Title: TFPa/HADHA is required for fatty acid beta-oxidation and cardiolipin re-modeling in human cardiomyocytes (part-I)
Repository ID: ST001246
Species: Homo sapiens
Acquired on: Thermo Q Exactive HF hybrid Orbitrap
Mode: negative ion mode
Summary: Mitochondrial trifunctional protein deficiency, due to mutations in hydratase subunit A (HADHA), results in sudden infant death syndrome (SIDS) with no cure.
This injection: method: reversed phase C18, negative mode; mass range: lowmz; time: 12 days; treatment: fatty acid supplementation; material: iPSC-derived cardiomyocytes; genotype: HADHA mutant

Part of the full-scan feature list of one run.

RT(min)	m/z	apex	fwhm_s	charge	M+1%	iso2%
8.16	215.8967	1.6e5	10	-	-	-
8.16	212.1327	7.5e5	4	-	-	-
8.16	212.0967	1.6e5	10	-	-	-
8.17	212.0933	2.5e5	11	-	-	-
8.17	889.6172	1.4e5	5	-	-	-
8.18	127.0004	1.1e6	3	-	-	-
8.18	294.1793	1.9e5	8	-	-	-
8.18	341.1277	1.8e5	6	-	-	-
8.18	113.0596	1.5e5	6	-	-	-
8.19	155.0703	1.9e5	14	-	-	-
8.19	239.0953	1.5e5	3	-	-	-
8.19	684.5834	3.7e5	5	-	-	-
8.19	465.3257	1.8e5	8	-	-	-
8.19	303.2330	1.7e5	14	-	-	-
8.19	339.2328	1.5e5	6	-	-	-
8.19	717.6048	1.4e5	5	1	59	-
8.20	358.1512	1.4e6	10	1	20	-
8.20	316.1040	4.5e5	25	1	10	-
8.20	819.6401	4.3e5	9	1	71	33
8.20	619.4621	4.2e5	10	1	47	25
8.20	507.3749	3.8e5	10	1	38	-
8.20	212.0589	3.7e5	24	-	-	-
8.20	777.5937	2.7e5	9	1	68	29
8.20	577.4147	2.4e5	6	1	38	-
8.20	605.4465	2.2e5	13	-	-	-
8.20	473.2827	2.2e5	11	1	39	-
8.20	763.5774	1.8e5	6	-	-	-
8.21	493.3589	2.8e5	15	-	-	-
8.21	805.6247	2.7e5	9	-	-	-
8.21	890.1191	1.7e5	4	2	57	-
8.21	114.9350	1.6e5	2	-	-	-
8.21	606.4487	1.5e5	4	-	-	-
8.22	212.1286	7.1e5	3	-	-	-
8.22	255.0725	1.8e5	15	-	-	-
8.23	212.0900	4.0e5	46	-	-	-
8.24	212.0858	8.6e5	32	-	-	-
8.25	812.6550	1.4e5	5	1	62	-
8.25	369.1589	1.4e5	11	-	-	-
8.27	212.0150	5.6e5	5	-	-	-
8.27	737.9930	2.6e5	4	-	-	-
8.29	697.5996	2.2e5	5	1	53	-
8.30	736.4879	1.4e6	5	2	99	-
8.30	136.8905	4.0e5	5	-	-	-
8.30	239.0594	3.1e5	5	-	-	-
8.30	313.0783	2.0e5	2	-	-	-
8.30	788.5460	1.7e5	16	-	-	-
8.30	165.0400	1.6e5	4	-	-	-
8.31	171.0664	1.4e5	18	-	-	-
8.31	134.8935	1.2e6	6	-	-	-
8.31	135.8937	1.4e5	4	-	-	-
8.32	710.6675	2.2e5	3	1	52	-
8.32	122.0347	1.7e5	11	-	-	-
8.32	102.9307	1.6e5	5	-	-	-
8.33	369.2408	5.4e5	13	-	-	-
8.33	394.2631	5.3e5	14	-	-	-
8.33	212.0523	1.8e5	10	-	-	-
8.35	208.3508	1.4e5	12	-	-	-
8.35	696.6516	1.9e5	5	-	-	-
8.35	211.2279	1.8e5	5	-	-	-
8.35	212.9263	1.8e5	5	-	-	-
8.35	158.9381	1.4e5	4	-	-	-
8.36	146.9649	9.3e5	7	-	-	-
8.36	116.9273	7.6e5	14	-	-	-
8.36	188.9709	3.8e5	16	-	-	-
8.36	119.9458	2.4e5	7	-	-	-
8.36	212.1267	2.3e5	3	-	-	-
8.36	220.0197	1.8e5	9	-	-	-
8.36	116.9196	1.5e5	12	-	-	-
8.36	141.0522	1.4e5	12	-	-	-
8.37	116.9713	2.1e5	7	-	-	-
8.37	160.9729	1.8e5	13	-	-	-
8.37	143.9904	1.5e5	5	-	-	-
8.37	102.9307	1.6e5	7	-	-	-
8.37	481.3308	1.6e5	9	-	-	-
8.38	115.9195	1.1e6	3	-	-	-
8.38	749.4955	2.5e5	6	2	100	-
8.38	119.0238	2.3e5	61	-	-	-
8.38	698.9738	1.6e5	5	-	-	-
8.38	284.9906	1.4e5	10	-	-	-
8.38	209.0040	1.4e5	11	-	-	-
8.39	114.9350	2.5e5	19	-	-	-
8.40	698.4720	2.0e5	6	1	23	-
8.40	263.9500	1.6e5	15	-	-	-
8.40	276.9917	1.6e5	9	-	-	-
8.41	115.9195	7.8e5	11	-	-	-
8.43	212.0194	7.9e5	4	-	-	-
8.43	212.1001	1.4e5	8	-	-	-
8.43	736.4880	5.0e5	6	1	44	-
8.43	136.8905	3.0e5	5	-	-	-
8.43	403.3067	1.4e5	15	-	-	-
8.45	141.0002	5.4e5	53	-	-	-
8.45	711.4799	1.0e6	5	2	76	-
8.47	212.1315	8.2e5	14	-	-	-
8.48	763.5776	1.7e5	10	-	-	-
8.48	212.1337	6.7e5	5	-	-	-
8.48	208.3532	1.5e5	21	-	-	-
8.49	198.0587	2.0e5	32	-	-	-
8.50	212.0165	7.4e5	3	1	11	-
8.50	256.0829	1.5e5	11	-	-	-
8.51	620.4641	2.4e5	4	1	18	-
8.51	465.3258	1.6e5	8	-	-	-
8.51	341.1277	1.4e5	5	-	-	-
8.54	298.1299	3.3e5	15	-	-	-
8.54	777.5933	2.8e5	10	1	57	-
8.54	255.0726	2.0e5	12	-	-	-
8.54	294.1794	1.7e5	11	-	-	-
8.54	577.4150	1.9e5	12	1	53	-
8.55	212.0855	8.5e5	26	-	-	-
8.55	805.6248	2.7e5	14	1	68	43
8.56	211.2266	1.7e5	5	-	-	-
8.56	344.1355	1.1e6	19	1	21	-
8.56	473.2827	2.4e5	13	-	-	-
8.56	820.6433	2.3e5	11	1	49	-
8.56	297.2435	2.2e5	12	-	-	-
8.57	697.5996	1.4e6	5	-	-	-
8.57	737.4957	1.4e6	8	2	81	-
8.57	212.0157	6.6e5	2	-	-	-
8.57	699.6068	1.8e5	4	-	-	-
8.59	687.5712	1.7e5	4	1	52	46
8.59	698.6031	6.8e5	5	-	-	-
8.59	739.0007	2.6e5	7	-	-	-
8.59	134.0348	2.3e5	44	-	-	-
8.60	116.9273	5.9e5	5	-	-	-
8.60	212.0590	3.9e5	17	-	-	-
8.60	114.9350	2.2e5	18	-	-	-
8.62	134.8935	1.4e6	4	-	-	-
8.62	115.9195	9.8e5	3	-	-	-
8.62	136.8905	4.0e5	4	-	-	-
8.62	135.8936	1.8e5	3	-	-	-
8.65	116.9273	6.7e5	3	-	-	-
8.65	212.9274	2.0e5	4	-	-	-
8.65	239.0594	1.9e5	4	-	-	-
8.65	508.3497	1.6e5	8	-	-	-
8.66	115.9195	1.1e6	3	-	-	-
8.66	369.2408	6.0e5	13	-	-	-
8.66	212.1274	4.0e5	2	-	-	-
8.66	284.9906	1.7e5	13	-	-	-
8.66	211.2250	1.5e5	3	-	-	-
8.66	212.0186	7.9e5	11	-	-	-
8.66	119.9458	2.5e5	10	-	-	-
8.66	143.9903	1.4e5	3	-	-	-
8.68	112.9844	8.3e5	22	-	-	-
8.68	174.9543	1.4e5	6	-	-	-
8.69	220.0197	1.9e5	11	-	-	-
8.69	270.9749	1.4e5	12	-	-	-
8.70	680.6569	4.9e5	4	1	45	10
8.70	694.6724	4.9e5	5	1	52	-
8.70	102.9307	1.9e5	11	-	-	-
8.71	146.9649	9.1e5	9	-	-	-
8.71	750.5036	3.2e5	6	1	52	-
8.71	736.6839	1.5e5	5	-	-	-
8.71	116.9712	2.0e5	9	-	-	-
8.71	788.5463	1.6e5	10	-	-	-
8.72	481.3309	1.6e5	12	1	29	26
8.72	699.9817	1.4e5	6	-	-	-
8.73	115.9195	1.1e6	5	-	-	-
8.74	128.0341	1.4e5	8	-	-	-
8.74	139.0059	6.9e5	46	-	-	-
8.74	368.2472	4.3e5	13	-	-	-
8.74	751.0050	2.6e5	5	-	-	-
8.74	121.0395	2.0e5	91	-	-	-
8.74	276.9916	1.9e5	10	-	-	-
8.74	699.4790	1.7e5	4	1	54	-
8.74	116.9196	1.6e5	6	-	-	-
8.74	370.2439	1.5e5	8	-	-	-
8.74	245.0678	1.4e5	4	-	-	-
8.75	134.0348	2.3e5	129	-	-	-
8.75	211.2275	1.8e5	5	-	-	-
8.75	212.9265	1.8e5	4	-	-	-
8.76	263.9499	1.5e5	16	-	-	-
8.77	212.1311	7.6e5	5	1	11	-
8.77	132.0555	3.0e5	138	-	-	-
8.77	208.3511	1.5e5	18	-	-	-
8.77	134.8935	1.2e6	4	-	-	-
8.77	712.9893	5.5e5	7	2	55	-
8.77	136.8905	3.7e5	4	-	-	-
8.78	212.0205	7.1e5	2	1	6	-
8.80	255.0726	1.6e5	15	-	-	-
8.80	712.4875	7.1e5	6	-	-	-
8.80	819.6404	5.4e5	8	1	59	-
8.80	805.6245	3.9e5	13	1	52	22
8.80	493.3597	2.7e5	16	-	-	-
8.80	359.1535	2.6e5	13	-	-	-
8.80	294.1794	2.0e5	11	-	-	-
8.80	345.1377	2.0e5	16	-	-	-
8.80	577.4148	1.6e5	11	-	-	-
8.80	403.3066	1.6e5	10	-	-	-
8.80	909.6988	1.5e5	4	1	70	-
8.81	777.5931	2.8e5	12	1	62	14
8.81	473.2825	2.3e5	16	-	-	-
8.81	256.0829	1.9e5	8	-	-	-
8.81	339.2329	1.8e5	12	-	-	-
8.81	465.3262	1.7e5	9	-	-	-
8.81	150.0008	1.6e5	5	-	-	-
8.81	891.6797	1.4e5	9	1	71	-
8.82	763.5776	1.6e5	12	-	-	-
8.83	302.0885	3.7e5	18	-	-	-
8.84	114.9350	2.2e5	5	-	-	-
8.85	727.0003	4.1e5	6	-	-	-
8.85	507.3743	3.4e5	16	-	-	-
8.85	116.0242	2.0e5	81	-	-	-
8.86	212.0857	9.5e5	25	-	-	-
8.86	212.0179	8.0e5	5	-	-	-
8.86	212.0967	1.5e5	5	-	-	-
8.87	215.8968	1.5e5	14	-	-	-
8.88	738.5033	1.0e6	7	2	76	-
8.89	369.1590	1.4e5	9	-	-	-
8.91	212.1336	6.8e5	5	1	11	-
8.91	215.8990	1.4e5	8	-	-	-
8.91	115.9195	9.1e5	7	-	-	-
8.92	130.0399	4.5e5	229	-	-	-
8.92	136.8905	3.1e5	4	-	-	-
8.93	102.9307	1.8e5	5	-	-	-
8.94	115.9195	1.1e6	1	-	-	-
8.94	751.5104	1.4e5	4	2	120	-
8.94	101.9325	6.2e5	8	-	-	-
8.94	822.6139	1.4e5	3	-	-	-
8.95	146.9648	9.9e5	5	-	-	-
8.96	159.9746	8.5e5	12	-	-	-
8.99	115.9197	8.9e5	3	-	-	-
8.99	212.0152	6.5e5	10	-	-	-
9.00	212.1338	5.2e5	4	-	-	-
9.01	291.0074	1.6e5	14	-	-	-
9.02	116.9273	7.7e5	3	-	-	-
9.02	395.2656	1.4e5	11	-	-	-
9.03	212.0899	4.4e5	22	-	-	-
9.05	121.9428	1.4e5	6	-	-	-
9.05	212.1279	4.7e5	5	1	18	-
9.06	211.2270	1.8e5	4	-	-	-
9.06	134.8934	1.4e5	3	-	-	-
9.07	115.9194	1.3e6	6	-	-	-
9.07	118.0398	4.6e5	107	-	-	-
9.07	102.9307	2.3e5	15	-	-	-
9.07	114.9350	2.2e5	14	-	-	-
9.07	116.9273	9.2e5	6	-	-	-
9.07	369.2408	7.8e5	70	-	-	-
9.07	101.9325	7.1e5	4	-	-	-
9.07	394.2630	6.3e5	22	-	-	-
9.07	243.9530	2.4e5	10	-	-	-
9.07	481.3309	2.2e5	11	-	-	-
9.07	508.3495	1.6e5	2	-	-	-
9.07	795.5958	1.4e5	4	-	-	-
9.08	212.9249	1.6e5	4	-	-	-
9.09	212.0651	8.9e5	88	-	-	-
9.11	212.0933	2.9e5	7	-	-	-
9.12	212.0858	8.8e5	65	-	-	-
9.13	134.8935	1.4e6	4	-	-	-
9.13	725.6313	7.4e5	4	1	50	12
9.13	139.0059	7.3e5	7	-	-	-
9.13	713.4954	4.2e5	7	2	97	-
9.13	806.6275	1.9e5	6	-	-	-
9.13	345.1374	1.7e5	13	-	-	-
9.13	777.5938	1.6e5	4	-	-	-
9.14	739.6469	1.1e6	4	1	44	12
9.14	726.5036	9.0e5	6	2	108	-
9.14	212.1281	6.4e5	7	-	-	-
9.15	148.0505	1.6e5	17	-	-	-
9.15	715.6021	1.4e5	4	-	-	-
9.15	136.8905	4.4e5	4	-	-	-
9.15	493.3586	2.0e5	10	-	-	-
9.15	135.8936	1.7e5	3	-	-	-
9.15	891.6796	1.4e5	6	-	-	-
9.16	115.9195	1.2e6	6	-	-	-
9.16	211.2259	1.5e5	4	-	-	-
9.16	212.0523	1.5e5	6	-	-	-
9.17	212.0152	6.3e5	9	-	-	-
9.17	263.9500	1.5e5	8	-	-	-
9.18	212.0189	8.2e5	20	-	-	-
9.18	212.0590	4.1e5	39	-	-	-
9.18	739.5113	3.4e5	6	-	-	-
9.18	122.0347	2.1e5	44	-	-	-
9.18	178.0613	1.7e5	7	-	-	-
9.18	212.9237	1.4e5	5	-	-	-
9.18	473.2824	1.6e5	8	1	28	-
9.18	215.8963	1.4e5	7	-	-	-
9.20	139.0059	6.1e5	11	-	-	-
9.21	116.9273	7.7e5	6	-	-	-
9.21	740.0129	3.0e5	5	2	52	-
9.21	114.9350	2.1e5	11	-	-	-
9.21	115.0752	1.4e5	43	-	-	-
9.22	212.0211	5.5e5	5	-	-	-
9.23	112.9844	9.4e5	19	-	-	-
9.23	212.0558	2.1e5	4	-	-	-
9.25	212.1320	8.1e5	10	-	-	-
9.26	211.2289	2.3e5	4	-	-	-
9.26	862.6832	2.1e5	3	1	69	-
9.26	212.9252	2.1e5	5	-	-	-
9.26	215.8994	1.4e5	9	-	-	-
9.26	577.4149	2.3e5	10	-	-	-
9.26	861.6780	1.9e5	4	-	-	-
9.26	619.4621	1.8e5	8	-	-	-
9.26	821.6430	1.6e5	3	-	-	-
9.26	465.3262	1.4e5	6	-	-	-
9.27	116.9273	8.2e5	4	-	-	-
9.27	106.0398	4.5e5	77	-	-	-
9.27	119.9458	4.0e5	20	-	-	-
9.27	891.6790	1.9e5	3	1	62	-
9.27	363.2572	1.8e5	2	-	-	-
9.27	158.9380	1.7e5	3	-	-	-
9.28	143.9903	2.2e5	5	-	-	-
9.29	212.0934	2.5e5	6	-	-	-
9.29	208.3525	1.4e5	15	-	-	-
9.29	121.9428	1.6e5	7	-	-	-
9.30	212.1281	6.2e5	3	-	-	-
9.32	115.9195	1.2e6	3	-	-	-
9.32	212.0207	5.1e5	3	1	17	-
9.32	156.9800	4.6e5	65	-	-	-
9.32	102.9307	2.4e5	13	-	-	-
9.32	291.0438	1.4e5	10	-	-	-
9.32	481.3308	1.6e5	16	1	28	-
9.33	212.0558	2.3e5	2	-	-	-
9.34	212.9279	1.7e5	5	-	-	-
9.34	211.2263	1.5e5	1	-	-	-
9.34	358.9950	1.4e5	7	-	-	-
9.35	141.0521	3.0e5	26	-	-	-
9.36	116.9273	8.3e5	9	-	-	-
9.38	211.2291	1.7e5	5	-	-	-
9.38	795.5960	1.5e5	6	1	61	-
9.38	395.2654	1.5e5	8	-	-	-
9.39	115.9195	1.4e6	4	-	-	-
9.39	101.9325	7.1e5	5	1	6	-
9.39	122.0348	2.0e5	12	-	-	-
9.39	701.4952	1.7e5	6	2	76	-
9.40	114.9350	2.2e5	31	-	-	-
9.40	753.6627	1.4e5	4	1	33	-
9.43	212.1349	3.9e5	4	-	-	-
9.43	102.9307	2.2e5	13	-	-	-
9.43	714.5037	1.6e5	6	2	82	-
9.44	368.2472	4.6e5	66	-	-	-
9.44	146.9649	1.2e6	8	-	-	-
9.44	220.0197	2.2e5	35	-	-	-
9.44	394.2886	1.5e5	3	-	-	-
9.44	821.6431	1.4e5	7	-	-	-
9.44	134.8935	1.4e5	4	-	-	-
9.45	728.0130	2.9e5	4	-	-	-
9.45	116.9196	2.1e5	33	-	-	-
9.47	212.0556	2.5e5	7	-	-	-
9.47	215.8992	1.6e5	5	-	-	-
9.47	208.3504	1.4e5	5	-	-	-
9.47	727.5113	2.7e5	6	1	36	-
9.47	211.2270	2.3e5	5	-	-	-
9.48	212.9265	2.2e5	7	-	-	-
9.49	212.0522	1.5e5	4	-	-	-
9.51	212.0156	6.9e5	4	-	-	-
9.51	101.9325	6.8e5	5	-	-	-
9.51	212.1283	6.3e5	5	-	-	-
9.53	119.0239	2.3e5	96	-	-	-
9.55	112.9844	1.1e6	6	-	-	-
9.55	141.0521	2.6e5	2	-	-	-
9.57	212.0557	2.4e5	24	-	-	-
9.58	212.1337	6.4e5	6	-	-	-
9.58	211.2269	1.9e5	4	-	-	-
9.58	212.9272	1.9e5	4	-	-	-
9.59	142.0400	1.9e5	8	-	-	-
9.61	212.0180	8.1e5	20	1	10	-
9.61	369.1589	1.4e5	4	-	-	-
9.62	115.9195	1.5e6	4	-	-	-
9.62	101.9325	7.1e5	19	1	6	-
9.62	121.9428	2.1e5	14	-	-	-
9.62	122.0347	1.9e5	11	-	-	-
9.62	469.2656	1.4e5	5	-	-	-
9.63	102.9307	2.2e5	8	-	-	-
9.63	145.0506	1.9e5	8	-	-	-
9.64	112.9844	1.1e6	4	-	-	-
9.65	767.6780	4.4e5	4	1	51	-
9.65	805.6250	2.4e5	9	1	79	41
9.65	370.2440	1.7e5	27	-	-	-
9.65	345.1376	1.5e5	6	-	-	-
9.65	795.5965	1.4e5	2	-	-	-
9.66	159.9746	1.0e6	55	-	-	-
9.66	819.6406	5.7e5	17	1	59	-
9.66	753.6627	2.1e5	5	1	49	-
9.67	493.3592	2.1e5	20	-	-	-
9.68	111.0188	1.4e5	5	-	-	-
9.69	116.9273	7.1e5	7	-	-	-
9.70	294.1794	1.4e5	8	-	-	-
9.71	109.0395	3.1e5	22	-	-	-
9.71	122.0347	2.0e5	18	-	-	-
9.71	821.6435	1.8e5	7	-	-	-
9.71	391.2589	1.4e5	3	-	-	-
9.73	212.1318	7.5e5	9	-	-	-
9.74	212.0651	8.3e5	10	-	-	-
9.77	115.9195	1.1e6	7	-	-	-
9.77	212.0201	7.3e5	10	-	-	-
9.77	118.0398	4.2e5	55	-	-	-
9.77	212.9254	2.0e5	3	-	-	-
9.77	211.2289	1.8e5	3	-	-	-
9.78	171.0664	1.4e5	3	-	-	-
9.79	256.0828	2.0e5	4	-	-	-
9.79	605.4464	2.0e5	2	1	51	-
9.79	934.7300	2.0e5	2	-	-	-
9.79	337.2362	1.8e5	2	-	-	-
9.79	705.5543	1.8e5	4	1	57	-
9.79	508.3770	1.7e5	2	-	-	-
9.79	877.6641	1.6e5	3	-	-	-
9.79	473.2822	1.4e5	7	-	-	-
9.79	778.5962	1.4e5	5	-	-	-
9.79	239.0592	1.4e5	4	-	-	-
9.80	212.0181	7.8e5	4	-	-	-
9.82	212.1340	5.8e5	4	1	11	-
